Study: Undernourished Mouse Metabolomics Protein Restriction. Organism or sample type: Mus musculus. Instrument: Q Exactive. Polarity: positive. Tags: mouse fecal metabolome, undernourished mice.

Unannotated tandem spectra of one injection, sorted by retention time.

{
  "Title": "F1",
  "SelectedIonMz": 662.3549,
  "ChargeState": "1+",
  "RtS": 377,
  "mz": [95.0885, 119.0526, 119.0891, 126.0257, 147.0485, 147.1214, 159.1212, 337.2625, 462.2803, 480.2935],
  "rel": [12, 16, 12, 100, 50, 12, 11, 16, 35, 36]
}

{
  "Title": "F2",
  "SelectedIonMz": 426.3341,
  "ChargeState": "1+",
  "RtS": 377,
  "mz": [81.0723, 95.0883, 105.0730, 119.0890, 145.1057, 147.1213, 159.1214, 199.1536, 355.2731, 373.2835],
  "rel": [8, 9, 7, 8, 12, 8, 9, 8, 100, 52]
}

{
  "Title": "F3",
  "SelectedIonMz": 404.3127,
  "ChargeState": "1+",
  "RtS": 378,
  "mz": [67.0563, 71.0876, 81.0724, 93.0725, 97.1039, 99.0835, 105.0729, 121.0679, 277.2240, 351.2624],
  "rel": [33, 43, 33, 40, 28, 31, 95, 38, 40, 100]
}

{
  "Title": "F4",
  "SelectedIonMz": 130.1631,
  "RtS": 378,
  "mz": [57.0718, 61.9686, 74.0259, 74.0986, 78.0010, 84.0832, 87.0066, 88.1147, 113.9669, 130.1629],
  "rel": [9, 1, 9, 8, 6, 5, 27, 48, 6, 100]
}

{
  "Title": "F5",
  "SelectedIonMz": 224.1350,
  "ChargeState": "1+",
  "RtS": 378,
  "mz": [58.0670, 79.0565, 91.0569, 93.0726, 113.9670, 121.0682, 141.9629, 159.9742, 165.0594, 224.1346],
  "rel": [12, 21, 18, 68, 20, 23, 11, 13, 41, 100]
}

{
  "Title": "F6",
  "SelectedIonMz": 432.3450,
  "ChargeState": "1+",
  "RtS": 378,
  "mz": [69.0356, 79.0567, 92.9503, 93.0726, 105.0730, 121.0682, 147.0700, 177.1729, 351.2616, 387.1919],
  "rel": [5, 5, 4, 14, 100, 22, 5, 4, 4, 4]
}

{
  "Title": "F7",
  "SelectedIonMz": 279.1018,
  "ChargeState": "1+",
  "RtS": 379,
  "mz": [57.0717, 67.0562, 81.0722, 95.0883, 121.0321, 149.0277, 173.0565, 201.0522, 219.0634, 279.1013],
  "rel": [4, 6, 7, 5, 3, 43, 6, 29, 42, 100]
}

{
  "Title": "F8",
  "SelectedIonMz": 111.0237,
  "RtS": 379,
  "mz": [57.9370, 70.0673, 79.0012, 81.0158, 88.0068, 89.0046, 97.0124, 106.0179],
  "rel": [3, 10, 4, 3, 100, 6, 62, 4]
}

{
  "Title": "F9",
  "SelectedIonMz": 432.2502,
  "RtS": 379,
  "mz": [69.0357, 83.0518, 91.0570, 93.0726, 95.0885, 105.0730, 121.0684, 147.0698, 267.1289, 387.1916],
  "rel": [6, 3, 5, 10, 4, 100, 27, 4, 5, 5]
}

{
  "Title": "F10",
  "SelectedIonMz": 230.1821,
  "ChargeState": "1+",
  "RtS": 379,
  "mz": [57.0718, 58.0669, 69.0721, 83.0881, 99.0833, 120.9684, 121.9765, 127.0792, 141.0952, 213.1548],
  "rel": [100, 3, 3, 3, 9, 3, 3, 2, 17, 25]
}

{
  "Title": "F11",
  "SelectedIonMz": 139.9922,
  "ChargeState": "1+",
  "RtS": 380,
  "mz": [52.0001, 57.9367, 58.0671, 83.0135, 83.0628, 116.9754],
  "rel": [5, 31, 19, 5, 6, 100]
}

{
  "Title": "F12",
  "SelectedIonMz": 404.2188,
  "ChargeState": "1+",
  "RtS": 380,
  "mz": [67.0563, 69.0356, 83.0514, 93.0727, 105.0730, 109.1044, 121.0683, 147.0697, 277.2241, 351.2612],
  "rel": [6, 13, 6, 19, 100, 5, 38, 5, 5, 8]
}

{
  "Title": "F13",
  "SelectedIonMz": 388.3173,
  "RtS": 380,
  "mz": [57.0353, 69.0354, 69.0719, 79.0566, 81.0724, 85.0677, 93.0725, 95.0884, 105.0731, 106.0763],
  "rel": [6, 9, 9, 11, 7, 6, 15, 10, 100, 48]
}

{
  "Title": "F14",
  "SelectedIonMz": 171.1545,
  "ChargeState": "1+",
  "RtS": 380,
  "mz": [55.0562, 72.0466, 83.0879, 89.0736, 107.0887, 114.1339, 165.8149, 171.1544],
  "rel": [23, 100, 31, 89, 3, 3, 3, 93]
}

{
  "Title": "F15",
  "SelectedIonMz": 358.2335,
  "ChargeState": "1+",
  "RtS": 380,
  "mz": [57.0718, 107.0887, 133.1052, 151.1161, 221.1231, 239.1344, 249.1913, 267.2029, 277.1881, 295.1987],
  "rel": [100, 10, 9, 8, 11, 30, 10, 20, 23, 50]
}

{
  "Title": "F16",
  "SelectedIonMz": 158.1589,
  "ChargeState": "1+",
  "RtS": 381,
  "mz": [55.9363, 56.0513, 57.0717, 72.9391, 86.0989, 95.0884, 102.0945, 112.0796, 112.1153, 158.1585],
  "rel": [12, 10, 17, 6, 6, 5, 49, 8, 23, 100]
}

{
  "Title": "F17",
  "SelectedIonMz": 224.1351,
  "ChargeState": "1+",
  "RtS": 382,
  "mz": [58.0670, 79.0565, 91.0569, 93.0726, 113.9670, 121.0683, 141.9629, 159.9741, 165.0594, 224.1346],
  "rel": [16, 22, 18, 64, 18, 23, 10, 12, 38, 100]
}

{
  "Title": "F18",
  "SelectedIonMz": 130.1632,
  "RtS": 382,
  "mz": [57.0719, 74.0258, 74.0986, 78.0010, 84.0833, 86.0991, 87.0066, 88.1147, 113.9672, 130.1629],
  "rel": [10, 6, 12, 6, 4, 2, 25, 48, 5, 100]
}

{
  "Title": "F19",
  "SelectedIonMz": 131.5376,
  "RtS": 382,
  "mz": [60.0464, 69.0720, 79.0012, 86.0989, 87.0069, 88.0068, 97.0124, 106.0183, 115.9675, 116.9751],
  "rel": [2, 5, 5, 94, 4, 100, 47, 2, 15, 2]
}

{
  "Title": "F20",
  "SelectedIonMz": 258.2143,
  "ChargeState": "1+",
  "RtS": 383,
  "mz": [69.0720, 81.0723, 83.0880, 95.0885, 97.1040, 107.0888, 121.1049, 163.1529, 180.1801, 226.1867],
  "rel": [16, 21, 20, 25, 16, 18, 12, 15, 20, 100]
}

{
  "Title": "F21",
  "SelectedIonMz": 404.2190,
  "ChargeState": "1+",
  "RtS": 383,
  "mz": [55.0561, 67.0562, 69.0356, 79.0565, 81.0722, 93.0726, 105.0730, 109.1044, 121.0683, 351.2623],
  "rel": [9, 12, 13, 9, 10, 25, 100, 10, 32, 11]
}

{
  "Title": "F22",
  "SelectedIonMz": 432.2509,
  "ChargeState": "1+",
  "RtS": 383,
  "mz": [69.0356, 79.0567, 81.0720, 93.0727, 105.0730, 121.0684, 142.9343, 267.1324, 351.2634, 387.1912],
  "rel": [7, 4, 4, 12, 100, 29, 4, 6, 6, 4]
}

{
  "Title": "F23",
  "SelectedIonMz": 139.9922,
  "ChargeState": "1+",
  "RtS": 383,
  "mz": [57.0138, 57.9368, 58.0671, 62.9681, 70.0673, 83.0626, 116.9754],
  "rel": [5, 28, 23, 6, 9, 7, 100]
}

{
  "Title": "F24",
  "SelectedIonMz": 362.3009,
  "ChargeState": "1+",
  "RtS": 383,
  "mz": [67.0563, 81.0723, 93.0726, 107.0886, 109.1045, 173.1224, 187.1385, 195.1441, 203.1339, 277.2240],
  "rel": [100, 80, 53, 47, 78, 63, 57, 54, 48, 62]
}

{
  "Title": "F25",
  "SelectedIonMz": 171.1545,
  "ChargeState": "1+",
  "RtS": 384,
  "mz": [55.0561, 69.0719, 72.0465, 83.0880, 89.0735, 171.1543],
  "rel": [24, 3, 100, 32, 83, 93]
}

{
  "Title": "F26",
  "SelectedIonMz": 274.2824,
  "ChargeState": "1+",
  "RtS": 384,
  "mz": [60.0463, 67.0563, 69.0719, 81.0722, 83.0879, 95.0882, 109.1043, 226.2591, 256.2708, 274.2812],
  "rel": [100, 14, 11, 26, 14, 21, 11, 15, 62, 99]
}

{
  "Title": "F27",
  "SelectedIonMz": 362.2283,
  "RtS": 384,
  "mz": [55.0561, 67.0563, 81.0723, 109.1043, 155.1110, 173.1223, 187.1384, 195.1439, 203.1335, 277.2237],
  "rel": [45, 100, 63, 99, 40, 75, 80, 45, 44, 63]
}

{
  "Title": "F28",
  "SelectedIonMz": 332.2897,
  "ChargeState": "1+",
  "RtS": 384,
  "mz": [67.0563, 69.0720, 81.0724, 95.0882, 109.1044, 155.1111, 161.1368, 173.1225, 179.1482, 259.1978],
  "rel": [57, 35, 31, 39, 69, 53, 22, 100, 29, 22]
}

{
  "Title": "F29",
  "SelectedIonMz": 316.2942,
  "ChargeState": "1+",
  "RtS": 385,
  "mz": [55.0561, 56.0513, 60.0463, 67.0563, 81.0721, 93.0725, 95.0882, 280.2715, 298.2829, 316.2938],
  "rel": [7, 5, 100, 8, 9, 6, 6, 12, 14, 61]
}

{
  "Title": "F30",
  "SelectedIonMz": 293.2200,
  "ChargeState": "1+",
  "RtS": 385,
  "mz": [67.0563, 79.0565, 81.0723, 91.0569, 93.0727, 95.0885, 105.0729, 107.0886, 119.0890, 275.2080],
  "rel": [30, 55, 39, 40, 58, 33, 48, 30, 36, 100]
}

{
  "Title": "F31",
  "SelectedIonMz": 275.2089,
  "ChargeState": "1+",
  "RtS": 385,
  "mz": [55.0561, 67.0563, 91.0569, 93.0725, 105.0730, 119.0889, 133.1053, 145.1052, 147.1211, 275.2083],
  "rel": [14, 14, 26, 13, 48, 34, 23, 15, 24, 100]
}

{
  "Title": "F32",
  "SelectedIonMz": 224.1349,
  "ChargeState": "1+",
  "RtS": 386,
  "mz": [58.0671, 79.0565, 91.0568, 93.0725, 113.9669, 121.0684, 141.9629, 159.9738, 165.0594, 224.1344],
  "rel": [14, 27, 16, 69, 21, 27, 11, 14, 40, 100]
}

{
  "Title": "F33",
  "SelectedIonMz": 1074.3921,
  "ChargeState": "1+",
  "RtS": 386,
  "mz": [69.0356, 79.0565, 95.0518, 105.0366, 107.0523, 127.0425, 213.0971, 231.0723, 249.0830, 267.0939],
  "rel": [9, 2, 4, 100, 42, 6, 17, 3, 3, 21]
}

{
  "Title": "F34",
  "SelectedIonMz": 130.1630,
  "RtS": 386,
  "mz": [57.0717, 74.0257, 74.0984, 78.0011, 84.0831, 87.0065, 88.1146, 96.0118, 113.9670, 130.1629],
  "rel": [7, 7, 11, 6, 3, 30, 46, 3, 6, 100]
}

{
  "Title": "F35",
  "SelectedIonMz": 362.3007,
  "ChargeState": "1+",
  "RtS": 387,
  "mz": [55.0561, 67.0562, 81.0722, 93.0726, 109.1044, 173.1222, 187.1383, 195.1436, 203.1336, 277.2239],
  "rel": [46, 100, 67, 42, 82, 67, 83, 41, 50, 75]
}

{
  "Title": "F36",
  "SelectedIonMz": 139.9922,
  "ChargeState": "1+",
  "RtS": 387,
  "mz": [54.9749, 57.9367, 58.0670, 61.0008, 70.0669, 83.0631, 97.0675, 116.9753, 121.1035, 135.1302],
  "rel": [4, 25, 20, 4, 4, 6, 4, 100, 5, 4]
}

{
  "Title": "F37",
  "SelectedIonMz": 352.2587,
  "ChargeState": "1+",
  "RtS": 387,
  "mz": [55.0562, 57.0354, 81.0721, 83.0515, 111.0474, 233.1609, 261.1931, 271.1763, 289.1879, 307.1985],
  "rel": [31, 21, 15, 96, 81, 16, 17, 15, 100, 32]
}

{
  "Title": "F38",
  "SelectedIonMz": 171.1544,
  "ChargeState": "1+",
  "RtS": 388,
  "mz": [55.0561, 56.9964, 69.0719, 69.9915, 72.0465, 78.8743, 83.0880, 89.0735, 111.0837, 171.1543],
  "rel": [21, 3, 7, 3, 100, 3, 34, 89, 6, 93]
}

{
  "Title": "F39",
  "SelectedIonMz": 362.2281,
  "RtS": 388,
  "mz": [55.0561, 67.0563, 81.0723, 93.0726, 109.1044, 173.1222, 187.1383, 195.1437, 203.1336, 277.2240],
  "rel": [54, 100, 61, 48, 87, 72, 81, 44, 61, 78]
}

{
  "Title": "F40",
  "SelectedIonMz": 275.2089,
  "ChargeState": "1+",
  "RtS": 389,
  "mz": [81.0722, 91.0568, 93.0727, 105.0729, 119.0891, 131.0892, 133.1051, 147.1210, 159.1214, 275.2084],
  "rel": [15, 28, 13, 41, 34, 13, 22, 20, 17, 100]
}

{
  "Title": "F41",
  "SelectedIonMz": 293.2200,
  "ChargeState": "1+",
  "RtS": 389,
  "mz": [57.0354, 79.0565, 81.0722, 91.0569, 93.0726, 105.0730, 107.0886, 119.0891, 221.1599, 275.2083],
  "rel": [34, 55, 38, 45, 74, 45, 40, 46, 35, 100]
}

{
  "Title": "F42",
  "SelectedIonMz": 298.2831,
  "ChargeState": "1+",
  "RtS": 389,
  "mz": [55.0562, 56.0514, 67.0562, 69.0718, 79.0564, 81.0722, 82.0674, 93.0725, 95.0882, 280.2714],
  "rel": [12, 8, 21, 8, 6, 15, 7, 6, 11, 100]
}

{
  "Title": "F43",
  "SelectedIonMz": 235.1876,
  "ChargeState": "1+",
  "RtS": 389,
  "mz": [58.0671, 67.0562, 68.9808, 79.0564, 86.0989, 91.0569, 93.0724, 107.0888, 121.1042, 235.1877],
  "rel": [4, 1, 1, 2, 100, 4, 12, 1, 1, 20]
}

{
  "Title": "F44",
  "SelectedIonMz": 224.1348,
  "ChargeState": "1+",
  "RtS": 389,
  "mz": [58.0670, 79.0565, 91.0569, 93.0726, 113.9671, 121.0682, 141.9627, 159.9739, 165.0594, 224.1346],
  "rel": [13, 23, 18, 64, 18, 22, 10, 11, 35, 100]
}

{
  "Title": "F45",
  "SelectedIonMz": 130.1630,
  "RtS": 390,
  "mz": [57.0718, 74.0258, 74.0986, 78.0010, 84.0832, 86.0990, 87.0066, 88.1147, 113.9671, 130.1629],
  "rel": [8, 5, 12, 7, 4, 2, 23, 48, 4, 100]
}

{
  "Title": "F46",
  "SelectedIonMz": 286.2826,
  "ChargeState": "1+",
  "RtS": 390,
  "mz": [55.0561, 56.0514, 57.0717, 67.0563, 69.0719, 81.0722, 83.0880, 95.0881, 238.2596, 268.2710],
  "rel": [15, 16, 7, 13, 7, 7, 7, 7, 13, 100]
}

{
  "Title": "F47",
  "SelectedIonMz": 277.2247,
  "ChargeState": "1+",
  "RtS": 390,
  "mz": [67.0563, 79.0565, 81.0722, 91.0569, 93.0728, 95.0880, 107.0888, 121.1048, 135.1212, 277.2242],
  "rel": [26, 47, 43, 24, 75, 30, 36, 43, 28, 100]
}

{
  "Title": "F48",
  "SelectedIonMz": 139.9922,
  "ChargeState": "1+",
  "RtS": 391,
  "mz": [57.9367, 58.0671, 70.0672, 83.0628, 116.9754, 118.9093, 134.0612],
  "rel": [31, 18, 6, 5, 100, 5, 5]
}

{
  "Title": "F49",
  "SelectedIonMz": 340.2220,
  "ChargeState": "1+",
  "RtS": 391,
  "mz": [57.0718, 105.0731, 121.1045, 133.1050, 147.1210, 161.1005, 211.1390, 217.1651, 267.2032, 295.1993],
  "rel": [100, 12, 16, 20, 15, 13, 15, 15, 45, 50]
}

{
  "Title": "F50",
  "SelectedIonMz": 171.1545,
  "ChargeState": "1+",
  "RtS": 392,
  "mz": [51.0108, 55.0561, 72.0465, 83.0880, 89.0735, 100.1151, 171.1541],
  "rel": [3, 21, 100, 29, 84, 3, 99]
}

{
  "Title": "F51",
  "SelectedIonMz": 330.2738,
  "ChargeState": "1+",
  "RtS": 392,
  "mz": [67.0563, 71.0876, 81.0723, 95.0884, 98.9873, 99.0835, 151.1165, 179.1481, 277.2241, 295.2345],
  "rel": [36, 91, 38, 38, 42, 90, 42, 39, 100, 32]
}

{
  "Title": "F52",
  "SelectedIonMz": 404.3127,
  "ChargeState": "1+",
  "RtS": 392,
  "mz": [67.0563, 81.0722, 93.0727, 105.0731, 109.1045, 121.0683, 229.1500, 269.1824, 277.2238, 351.2635],
  "rel": [86, 51, 54, 91, 75, 31, 100, 31, 34, 41]
}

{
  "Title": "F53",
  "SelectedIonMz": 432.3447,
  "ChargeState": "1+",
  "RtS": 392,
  "mz": [69.0355, 93.0725, 105.0730, 107.0888, 119.0891, 121.0685, 129.0585, 133.0689, 134.0723, 135.0843],
  "rel": [19, 12, 100, 23, 53, 32, 8, 33, 20, 19]
}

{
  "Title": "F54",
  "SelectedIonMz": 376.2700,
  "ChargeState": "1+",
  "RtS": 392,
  "mz": [57.0718, 125.0748, 126.0589, 209.1347, 218.1349, 275.1829, 292.2103, 293.1952, 302.1950, 376.2701],
  "rel": [43, 4, 4, 10, 3, 7, 7, 7, 14, 100]
}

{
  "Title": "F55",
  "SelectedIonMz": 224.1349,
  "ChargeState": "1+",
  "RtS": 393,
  "mz": [58.0671, 79.0565, 91.0569, 93.0726, 113.9671, 121.0683, 141.9628, 159.9736, 165.0595, 224.1346],
  "rel": [14, 25, 17, 70, 25, 22, 13, 16, 36, 100]
}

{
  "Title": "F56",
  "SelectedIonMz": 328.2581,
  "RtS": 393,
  "mz": [67.0563, 79.0565, 81.0724, 91.0568, 93.0726, 95.0885, 98.9871, 105.0729, 107.0886, 109.1043],
  "rel": [50, 46, 48, 31, 46, 31, 100, 27, 27, 24]
}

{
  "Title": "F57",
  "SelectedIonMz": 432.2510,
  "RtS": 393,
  "mz": [69.0356, 81.0356, 93.0726, 105.0730, 107.0888, 119.0891, 121.0684, 133.0688, 134.0722, 135.0842],
  "rel": [12, 5, 13, 100, 13, 41, 23, 30, 10, 15]
}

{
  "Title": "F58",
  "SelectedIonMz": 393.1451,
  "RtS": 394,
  "mz": [57.0718, 107.0523, 167.0388, 179.0391, 197.0503, 209.1348, 287.0994, 299.0999, 302.1950, 376.2700],
  "rel": [19, 4, 4, 25, 5, 6, 10, 16, 7, 100]
}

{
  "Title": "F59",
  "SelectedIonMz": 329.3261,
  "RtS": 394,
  "mz": [55.0561, 57.0718, 71.0877, 81.0723, 97.1040, 98.9871, 189.1181, 268.2713, 277.2238, 329.3254],
  "rel": [7, 8, 6, 12, 9, 31, 8, 100, 10, 21]
}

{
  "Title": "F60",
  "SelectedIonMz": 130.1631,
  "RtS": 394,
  "mz": [57.0718, 74.0258, 74.0986, 78.0010, 84.0832, 86.0989, 87.0065, 88.1146, 113.9671, 130.1629],
  "rel": [7, 7, 11, 5, 3, 2, 26, 44, 4, 100]
}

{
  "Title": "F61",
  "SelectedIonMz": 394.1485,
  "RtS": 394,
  "mz": [57.0718, 167.0391, 179.0392, 180.0424, 197.0502, 288.1035, 299.0999, 300.1037, 376.2700, 377.2731],
  "rel": [32, 15, 62, 24, 15, 14, 14, 20, 100, 67]
}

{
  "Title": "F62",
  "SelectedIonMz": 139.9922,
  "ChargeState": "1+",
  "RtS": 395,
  "mz": [57.9367, 58.0670, 70.0673, 83.0629, 98.9642, 116.9753, 134.0727],
  "rel": [25, 23, 6, 6, 4, 100, 5]
}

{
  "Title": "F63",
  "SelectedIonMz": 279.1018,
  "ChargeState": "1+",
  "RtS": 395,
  "mz": [57.0718, 67.0562, 81.0723, 95.0885, 109.1041, 149.0277, 173.0561, 201.0522, 219.0632, 279.1013],
  "rel": [4, 6, 8, 9, 3, 52, 4, 28, 42, 100]
}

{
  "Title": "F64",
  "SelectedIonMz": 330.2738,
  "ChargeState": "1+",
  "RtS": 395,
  "mz": [55.0561, 67.0562, 81.0723, 83.0880, 97.1040, 107.0886, 125.0998, 189.1177, 277.2239, 295.2350],
  "rel": [52, 23, 24, 35, 77, 26, 63, 100, 66, 22]
}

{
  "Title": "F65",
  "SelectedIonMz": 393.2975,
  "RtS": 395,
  "mz": [107.0522, 121.0320, 147.0484, 149.0278, 167.0388, 179.0391, 197.0503, 287.0995, 299.1000, 376.2698],
  "rel": [19, 6, 13, 14, 20, 100, 23, 45, 72, 13]
}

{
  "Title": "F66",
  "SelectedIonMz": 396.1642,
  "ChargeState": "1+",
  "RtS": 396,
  "mz": [107.0523, 108.0557, 153.0592, 177.0600, 183.0704, 195.0711, 196.0746, 290.1188, 301.1156, 302.1190],
  "rel": [100, 32, 21, 17, 13, 36, 23, 16, 31, 42]
}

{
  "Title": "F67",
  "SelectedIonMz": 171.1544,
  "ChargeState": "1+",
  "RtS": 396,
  "mz": [55.0561, 68.9900, 72.0465, 83.0879, 89.0735, 148.9807, 171.1541],
  "rel": [28, 2, 82, 33, 94, 5, 100]
}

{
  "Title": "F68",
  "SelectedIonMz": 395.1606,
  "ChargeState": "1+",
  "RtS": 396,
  "mz": [107.0522, 147.0483, 149.0641, 153.0590, 177.0597, 183.0703, 195.0709, 207.0708, 289.1154, 301.1156],
  "rel": [100, 3, 4, 18, 20, 11, 42, 5, 24, 49]
}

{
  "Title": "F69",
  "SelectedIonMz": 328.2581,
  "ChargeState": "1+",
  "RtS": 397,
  "mz": [67.0563, 69.0719, 79.0565, 81.0722, 91.0569, 93.0726, 95.0885, 105.0729, 107.0888, 275.2094],
  "rel": [76, 56, 71, 100, 59, 85, 66, 56, 61, 63]
}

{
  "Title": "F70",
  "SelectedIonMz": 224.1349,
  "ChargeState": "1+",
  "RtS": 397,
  "mz": [58.0670, 79.0565, 91.0569, 93.0726, 113.9671, 121.0683, 141.9628, 159.9738, 165.0595, 224.1346],
  "rel": [14, 24, 18, 61, 21, 21, 12, 13, 36, 100]
}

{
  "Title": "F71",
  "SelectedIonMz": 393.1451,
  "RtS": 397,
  "mz": [107.0523, 145.1055, 149.0279, 167.0392, 179.0392, 197.0505, 287.0986, 299.1002, 299.1480, 376.2707],
  "rel": [27, 11, 15, 30, 100, 23, 45, 69, 14, 15]
}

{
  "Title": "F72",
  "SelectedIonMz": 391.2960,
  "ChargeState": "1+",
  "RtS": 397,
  "mz": [95.0883, 107.0886, 119.0892, 145.1053, 149.1366, 297.0846, 309.2665, 337.2606, 355.2731, 373.2846],
  "rel": [21, 24, 22, 71, 31, 28, 100, 34, 85, 63]
}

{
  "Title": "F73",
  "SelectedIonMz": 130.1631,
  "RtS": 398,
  "mz": [57.0718, 74.0258, 74.0987, 78.0010, 84.0833, 87.0066, 88.1147, 96.0122, 113.9671, 130.1629],
  "rel": [8, 4, 12, 8, 4, 37, 45, 2, 7, 100]
}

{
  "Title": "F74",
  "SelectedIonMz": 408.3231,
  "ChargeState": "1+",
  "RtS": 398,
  "mz": [67.0562, 105.0729, 119.0888, 145.1055, 193.0553, 201.1698, 309.2663, 355.2740, 373.2842, 391.2962],
  "rel": [18, 17, 16, 63, 17, 17, 56, 70, 100, 31]
}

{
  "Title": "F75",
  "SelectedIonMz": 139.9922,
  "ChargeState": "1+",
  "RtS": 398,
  "mz": [50.9567, 55.0307, 57.9367, 58.0670, 66.9396, 70.0670, 83.0629, 116.9754],
  "rel": [4, 5, 38, 25, 5, 7, 12, 100]
}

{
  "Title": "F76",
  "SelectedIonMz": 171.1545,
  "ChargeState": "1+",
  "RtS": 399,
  "mz": [55.0561, 65.9186, 72.0465, 83.0880, 89.0735, 105.9374, 145.9657, 171.1541],
  "rel": [22, 3, 100, 24, 94, 3, 3, 92]
}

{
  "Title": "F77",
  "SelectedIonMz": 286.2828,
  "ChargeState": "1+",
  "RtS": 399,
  "mz": [55.0560, 56.0513, 57.0717, 60.0463, 71.0876, 95.0882, 240.2755, 256.2711, 268.2705, 286.2820],
  "rel": [8, 18, 10, 11, 8, 12, 8, 25, 20, 100]
}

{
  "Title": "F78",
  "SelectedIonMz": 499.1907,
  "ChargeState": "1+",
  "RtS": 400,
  "mz": [107.0522, 121.0321, 149.0276, 179.0391, 197.0506, 213.0975, 287.0999, 299.0998, 311.0635, 393.1464],
  "rel": [15, 11, 20, 100, 25, 14, 23, 74, 13, 11]
}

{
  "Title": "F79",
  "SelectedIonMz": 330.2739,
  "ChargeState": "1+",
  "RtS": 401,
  "mz": [55.0561, 67.0562, 69.0719, 79.0565, 81.0722, 93.0726, 95.0881, 109.1043, 121.1048, 277.2241],
  "rel": [63, 100, 46, 44, 92, 72, 60, 48, 47, 88]
}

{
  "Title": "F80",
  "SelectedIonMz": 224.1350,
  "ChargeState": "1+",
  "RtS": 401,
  "mz": [58.0671, 79.0565, 91.0568, 93.0727, 113.9670, 121.0683, 141.9627, 159.9737, 165.0594, 224.1346],
  "rel": [15, 23, 17, 68, 31, 28, 13, 18, 37, 100]
}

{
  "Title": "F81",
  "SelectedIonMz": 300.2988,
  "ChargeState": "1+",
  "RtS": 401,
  "mz": [55.0561, 56.0515, 57.0718, 67.0563, 69.0718, 81.0723, 95.0884, 252.2751, 264.2758, 282.2873],
  "rel": [7, 12, 7, 8, 12, 8, 7, 11, 7, 100]
}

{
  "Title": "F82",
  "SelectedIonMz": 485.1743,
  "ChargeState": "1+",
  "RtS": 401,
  "mz": [107.0523, 109.0316, 121.0684, 165.0231, 177.0233, 195.0345, 285.0844, 297.0845, 379.1283, 391.1284],
  "rel": [78, 40, 24, 75, 100, 99, 28, 43, 50, 98]
}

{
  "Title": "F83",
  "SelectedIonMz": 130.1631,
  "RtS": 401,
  "mz": [57.0718, 74.0259, 74.0985, 78.0009, 84.0832, 85.0672, 87.0066, 88.1146, 113.9671, 130.1629],
  "rel": [8, 6, 11, 7, 2, 2, 30, 50, 5, 100]
}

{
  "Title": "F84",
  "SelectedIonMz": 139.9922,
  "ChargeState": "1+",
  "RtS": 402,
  "mz": [57.9368, 58.0672, 62.9044, 77.0671, 83.0627, 116.9754, 122.1001],
  "rel": [22, 24, 4, 4, 6, 100, 4]
}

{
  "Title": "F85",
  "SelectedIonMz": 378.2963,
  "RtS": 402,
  "mz": [57.0354, 67.0563, 69.0720, 81.0722, 83.0880, 93.0725, 95.0882, 287.2300, 325.2461, 343.2580],
  "rel": [26, 28, 32, 34, 24, 22, 36, 36, 55, 100]
}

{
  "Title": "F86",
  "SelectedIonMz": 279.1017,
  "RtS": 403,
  "mz": [57.0718, 67.0563, 81.0722, 95.0882, 109.1049, 149.0277, 173.0564, 201.0524, 219.0635, 279.1013],
  "rel": [4, 5, 8, 7, 3, 47, 4, 30, 39, 100]
}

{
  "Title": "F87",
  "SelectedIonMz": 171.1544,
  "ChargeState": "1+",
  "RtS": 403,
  "mz": [55.0561, 72.0465, 83.0880, 89.0735, 113.8577, 148.9796, 171.1542],
  "rel": [26, 100, 29, 96, 3, 4, 96]
}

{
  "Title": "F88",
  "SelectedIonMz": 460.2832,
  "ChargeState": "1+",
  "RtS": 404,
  "mz": [69.0356, 83.0517, 85.0309, 91.0570, 107.0887, 119.0891, 129.0583, 135.0845, 281.1462, 415.2235],
  "rel": [5, 2, 2, 4, 13, 100, 2, 20, 4, 9]
}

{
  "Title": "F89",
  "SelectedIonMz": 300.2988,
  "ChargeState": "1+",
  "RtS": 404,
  "mz": [55.0561, 56.0514, 57.0718, 67.0562, 69.0719, 81.0723, 83.0880, 252.2758, 264.2759, 282.2872],
  "rel": [10, 13, 6, 10, 9, 7, 6, 9, 8, 100]
}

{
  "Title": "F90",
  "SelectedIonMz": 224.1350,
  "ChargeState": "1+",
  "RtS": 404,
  "mz": [58.0670, 79.0565, 91.0569, 93.0726, 113.9671, 121.0683, 141.9627, 159.9739, 165.0594, 224.1347],
  "rel": [13, 25, 21, 66, 31, 24, 15, 17, 41, 100]
}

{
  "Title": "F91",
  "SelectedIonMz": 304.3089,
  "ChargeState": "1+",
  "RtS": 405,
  "mz": [58.0670, 65.0403, 69.0721, 91.0568, 113.0630, 138.9719, 212.2431, 304.3085],
  "rel": [35, 2, 2, 100, 7, 2, 22, 99]
}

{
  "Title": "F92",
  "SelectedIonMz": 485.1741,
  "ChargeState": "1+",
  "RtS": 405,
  "mz": [107.0523, 109.0316, 121.0682, 165.0230, 177.0234, 195.0347, 285.0837, 297.0844, 379.1280, 391.1285],
  "rel": [57, 26, 20, 61, 82, 76, 27, 35, 49, 100]
}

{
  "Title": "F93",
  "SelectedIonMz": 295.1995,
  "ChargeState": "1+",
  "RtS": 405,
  "mz": [55.0561, 57.0718, 67.0562, 81.0723, 83.0881, 85.0309, 101.0263, 221.1237, 277.2228, 295.1988],
  "rel": [28, 67, 27, 30, 26, 70, 39, 100, 36, 39]
}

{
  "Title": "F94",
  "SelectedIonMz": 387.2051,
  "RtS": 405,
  "mz": [55.0561, 57.0718, 71.0514, 83.0515, 101.0627, 105.0729, 175.0206, 275.0761, 331.1399, 387.2042],
  "rel": [6, 23, 20, 20, 10, 23, 100, 7, 93, 26]
}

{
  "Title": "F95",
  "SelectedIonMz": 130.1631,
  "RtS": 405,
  "mz": [57.0719, 74.0259, 74.0987, 78.0009, 84.0834, 86.0989, 87.0066, 88.1147, 113.9670, 130.1629],
  "rel": [9, 6, 10, 7, 3, 2, 30, 44, 6, 100]
}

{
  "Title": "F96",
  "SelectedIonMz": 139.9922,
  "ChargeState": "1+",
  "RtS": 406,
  "mz": [57.9368, 58.0671, 70.0673, 83.0626, 98.9635, 103.9930, 116.9754, 123.0944, 136.1203],
  "rel": [34, 24, 9, 6, 5, 6, 100, 5, 6]
}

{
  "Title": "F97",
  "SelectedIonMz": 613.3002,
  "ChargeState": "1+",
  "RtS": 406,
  "mz": [126.0256, 199.1543, 209.1385, 227.1496, 319.2517, 337.2620, 462.2813, 480.2900, 498.3029, 516.3120],
  "rel": [74, 20, 28, 23, 23, 34, 100, 59, 43, 21]
}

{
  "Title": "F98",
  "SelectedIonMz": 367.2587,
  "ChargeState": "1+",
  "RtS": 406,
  "mz": [55.0561, 57.0353, 67.0562, 71.0877, 79.0567, 81.0721, 99.0834, 275.2089, 293.2194, 367.2580],
  "rel": [36, 26, 37, 53, 34, 27, 41, 25, 100, 64]
}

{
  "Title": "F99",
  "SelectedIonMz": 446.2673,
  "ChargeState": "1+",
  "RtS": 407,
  "mz": [69.0357, 81.0358, 91.0569, 107.0887, 119.0891, 129.0582, 135.0843, 149.1003, 281.1456, 415.2232],
  "rel": [6, 3, 3, 21, 100, 3, 24, 5, 3, 6]
}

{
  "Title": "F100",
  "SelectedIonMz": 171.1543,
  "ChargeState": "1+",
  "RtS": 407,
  "mz": [55.0561, 72.0465, 83.0880, 89.0735, 148.9813, 171.1542],
  "rel": [22, 93, 23, 85, 4, 100]
}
